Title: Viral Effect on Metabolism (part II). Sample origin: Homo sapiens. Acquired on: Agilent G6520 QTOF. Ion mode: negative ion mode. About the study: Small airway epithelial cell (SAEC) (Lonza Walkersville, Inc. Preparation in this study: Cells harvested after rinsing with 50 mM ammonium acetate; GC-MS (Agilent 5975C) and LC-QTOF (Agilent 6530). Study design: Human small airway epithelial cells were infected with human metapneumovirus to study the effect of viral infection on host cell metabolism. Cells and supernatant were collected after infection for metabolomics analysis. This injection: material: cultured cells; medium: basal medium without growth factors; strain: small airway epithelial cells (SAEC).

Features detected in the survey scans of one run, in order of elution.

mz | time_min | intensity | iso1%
358.878 | 20.40 | 1.1e3 | -
171.136 | 20.40 | 9.5e2 | -
463.284 | 20.41 | 1.1e3 | -
489.276 | 20.43 | 1.2e3 | -
304.169 | 20.46 | 1.2e3 | -
216.921 | 20.46 | 8.8e2 | -
196.991 | 20.48 | 1.0e3 | -
284.268 | 20.50 | 1.5e3 | -
291.214 | 20.50 | 9.5e2 | -
418.248 | 20.50 | 9.1e2 | -
193.054 | 20.51 | 2.0e3 | -
253.069 | 20.51 | 1.1e3 | -
271.080 | 20.51 | 9.0e2 | -
301.235 | 20.51 | 8.9e2 | -
473.282 | 20.53 | 2.1e3 | -
186.982 | 20.53 | 1.4e3 | -
423.272 | 20.53 | 1.2e3 | -
499.271 | 20.53 | 9.6e2 | -
188.939 | 20.55 | 1.1e3 | -
196.994 | 20.55 | 9.3e2 | -
365.238 | 20.56 | 1.2e3 | -
583.340 | 20.56 | 1.1e3 | 49
271.028 | 20.56 | 8.9e2 | -
123.036 | 20.58 | 9.3e2 | -
423.280 | 20.60 | 1.2e3 | -
337.234 | 20.60 | 9.0e2 | -
214.913 | 20.63 | 1.3e3 | -
255.024 | 20.63 | 1.0e3 | -
293.890 | 20.63 | 1.0e3 | -
249.023 | 20.65 | 2.0e3 | -
186.975 | 20.65 | 1.2e3 | -
463.289 | 20.65 | 1.2e3 | -
365.232 | 20.68 | 1.1e3 | -
477.331 | 20.68 | 1.1e3 | -
419.271 | 20.68 | 9.9e2 | -
210.918 | 20.73 | 2.4e3 | -
188.941 | 20.73 | 9.5e2 | -
271.024 | 20.75 | 9.6e2 | -
423.275 | 20.76 | 1.4e3 | -
881.025 | 20.76 | 1.2e3 | -
448.266 | 20.76 | 1.0e3 | -
137.934 | 20.76 | 8.8e2 | -
780.030 | 20.78 | 9.0e2 | -
248.972 | 20.80 | 1.8e3 | -
241.217 | 20.81 | 9.6e2 | -
473.280 | 20.83 | 1.9e3 | -
288.913 | 20.83 | 1.1e3 | -
583.340 | 20.83 | 1.0e3 | -
624.407 | 20.83 | 9.7e2 | -
475.302 | 20.83 | 9.3e2 | -
608.381 | 20.85 | 9.6e2 | -
293.889 | 20.85 | 9.0e2 | -
448.270 | 20.86 | 1.3e3 | -
253.072 | 20.86 | 1.2e3 | -
263.037 | 20.86 | 1.1e3 | -
591.336 | 20.88 | 1.2e3 | -
271.028 | 20.88 | 1.2e3 | -
176.977 | 20.88 | 9.2e2 | -
198.956 | 20.90 | 1.4e3 | -
248.974 | 20.91 | 1.7e3 | -
232.178 | 20.91 | 1.0e3 | -
204.913 | 20.93 | 1.4e3 | -
432.269 | 20.93 | 1.1e3 | -
304.169 | 20.93 | 1.1e3 | -
171.139 | 20.96 | 1.3e3 | -
347.211 | 20.96 | 1.0e3 | -
397.867 | 20.98 | 8.9e2 | -
260.919 | 21.00 | 1.1e3 | -
186.979 | 21.01 | 1.8e3 | -
565.324 | 21.01 | 9.6e2 | -
112.986 | 21.03 | 9.3e2 | -
337.897 | 21.05 | 1.5e3 | -
543.958 | 21.06 | 2.0e3 | -
419.275 | 21.08 | 1.0e3 | -
210.919 | 21.11 | 2.4e3 | -
310.901 | 21.11 | 2.2e3 | 21
198.955 | 21.11 | 1.7e3 | -
288.908 | 21.11 | 1.1e3 | -
196.994 | 21.13 | 8.8e2 | -
365.234 | 21.16 | 1.2e3 | -
356.994 | 21.16 | 9.6e2 | -
186.976 | 21.20 | 1.9e3 | -
473.281 | 21.20 | 1.8e3 | -
450.315 | 21.20 | 1.6e3 | -
391.249 | 21.21 | 1.1e3 | -
193.054 | 21.23 | 2.1e3 | -
475.295 | 21.23 | 9.7e2 | -
380.903 | 21.30 | 9.4e2 | -
391.253 | 21.30 | 8.8e2 | -
473.276 | 21.33 | 1.7e3 | 44
955.969 | 21.36 | 2.1e3 | 75
270.882 | 21.36 | 1.3e3 | -
274.881 | 21.36 | 1.2e3 | -
284.267 | 21.38 | 2.6e3 | -
227.202 | 21.38 | 2.0e3 | -
241.218 | 21.38 | 1.7e3 | -
281.247 | 21.38 | 1.5e3 | -
337.235 | 21.38 | 1.4e3 | -
311.167 | 21.38 | 1.2e3 | -
706.992 | 21.38 | 1.2e3 | -
1062.019 | 21.38 | 1.1e3 | -
261.059 | 21.38 | 9.4e2 | -
807.991 | 21.38 | 9.1e2 | -
461.290 | 21.40 | 1.4e3 | -
499.268 | 21.40 | 9.4e2 | -
463.285 | 21.41 | 1.2e3 | -
176.977 | 21.43 | 1.0e3 | -
214.914 | 21.45 | 1.1e3 | -
275.106 | 21.45 | 1.1e3 | -
116.999 | 21.46 | 1.0e3 | -
204.913 | 21.48 | 1.3e3 | -
176.980 | 21.48 | 9.3e2 | -
294.889 | 21.50 | 1.4e3 | -
288.913 | 21.50 | 1.3e3 | -
263.039 | 21.50 | 1.2e3 | -
881.026 | 21.51 | 1.2e3 | -
173.076 | 21.53 | 1.1e3 | -
365.239 | 21.53 | 9.9e2 | -
188.939 | 21.56 | 1.1e3 | -
227.203 | 21.56 | 1.0e3 | -
448.266 | 21.58 | 1.1e3 | -
293.890 | 21.58 | 9.4e2 | -
463.293 | 21.60 | 1.2e3 | -
391.248 | 21.60 | 1.1e3 | -
583.336 | 21.60 | 9.1e2 | -
499.275 | 21.60 | 8.9e2 | -
489.281 | 21.61 | 9.7e2 | -
260.923 | 21.61 | 9.0e2 | -
254.905 | 21.65 | 1.0e3 | -
461.286 | 21.66 | 1.3e3 | -
461.291 | 21.68 | 1.3e3 | -
171.137 | 21.68 | 1.3e3 | -
227.201 | 21.70 | 1.3e3 | -
196.991 | 21.70 | 1.0e3 | -
475.298 | 21.70 | 9.3e2 | -
365.233 | 21.71 | 1.3e3 | -
123.034 | 21.71 | 1.0e3 | -
463.288 | 21.75 | 1.0e3 | -
605.996 | 21.76 | 9.5e2 | -
419.271 | 21.78 | 9.8e2 | -
473.279 | 21.81 | 1.9e3 | 48
489.278 | 21.81 | 1.0e3 | -
253.072 | 21.83 | 1.1e3 | -
288.911 | 21.85 | 1.5e3 | -
582.369 | 21.85 | 1.3e3 | -
249.023 | 21.86 | 2.0e3 | -
271.027 | 21.86 | 1.2e3 | -
365.239 | 21.86 | 1.0e3 | -
134.971 | 21.88 | 1.7e3 | -
423.275 | 21.88 | 1.3e3 | -
432.264 | 21.88 | 1.3e3 | -
391.248 | 21.88 | 1.0e3 | -
380.903 | 21.88 | 9.7e2 | -
212.922 | 21.90 | 8.9e2 | -
599.376 | 21.91 | 1.1e3 | -
397.861 | 21.95 | 9.6e2 | -
173.077 | 21.96 | 1.1e3 | -
253.217 | 21.96 | 9.9e2 | -
489.271 | 21.96 | 9.5e2 | -
448.268 | 21.98 | 9.6e2 | -
188.939 | 21.98 | 9.4e2 | -
174.059 | 22.00 | 1.6e3 | -
254.905 | 22.00 | 1.1e3 | -
398.860 | 22.00 | 9.0e2 | -
116.996 | 22.06 | 9.5e2 | -
395.869 | 22.06 | 9.3e2 | -
196.903 | 22.08 | 1.2e3 | -
489.281 | 22.10 | 9.0e2 | -
263.036 | 22.11 | 1.1e3 | -
271.022 | 22.11 | 1.1e3 | -
450.312 | 22.13 | 1.3e3 | -
132.996 | 22.15 | 1.1e3 | -
195.034 | 22.15 | 1.0e3 | -
272.885 | 22.15 | 8.8e2 | -
248.971 | 22.20 | 1.4e3 | -
583.340 | 22.21 | 8.8e2 | -
196.911 | 22.25 | 1.0e3 | -
188.937 | 22.25 | 8.9e2 | -
175.163 | 22.26 | 1.1e3 | -
275.106 | 22.26 | 1.0e3 | -
176.977 | 22.26 | 9.5e2 | -
473.279 | 22.30 | 1.5e3 | -
271.029 | 22.33 | 1.2e3 | -
380.902 | 22.36 | 1.1e3 | -
460.307 | 22.36 | 8.8e2 | -
288.911 | 22.38 | 1.7e3 | -
297.028 | 22.38 | 8.9e2 | -
270.880 | 22.40 | 1.4e3 | -
374.854 | 22.40 | 9.2e2 | -
214.914 | 22.43 | 1.4e3 | -
263.037 | 22.43 | 9.8e2 | -
609.343 | 22.43 | 9.6e2 | -
257.925 | 22.46 | 2.2e3 | -
235.182 | 22.46 | 1.0e3 | -
463.282 | 22.46 | 8.9e2 | -
448.266 | 22.48 | 8.8e2 | -
297.025 | 22.50 | 9.1e2 | -
196.908 | 22.51 | 1.2e3 | -
186.976 | 22.53 | 2.2e3 | -
253.070 | 22.53 | 1.5e3 | -
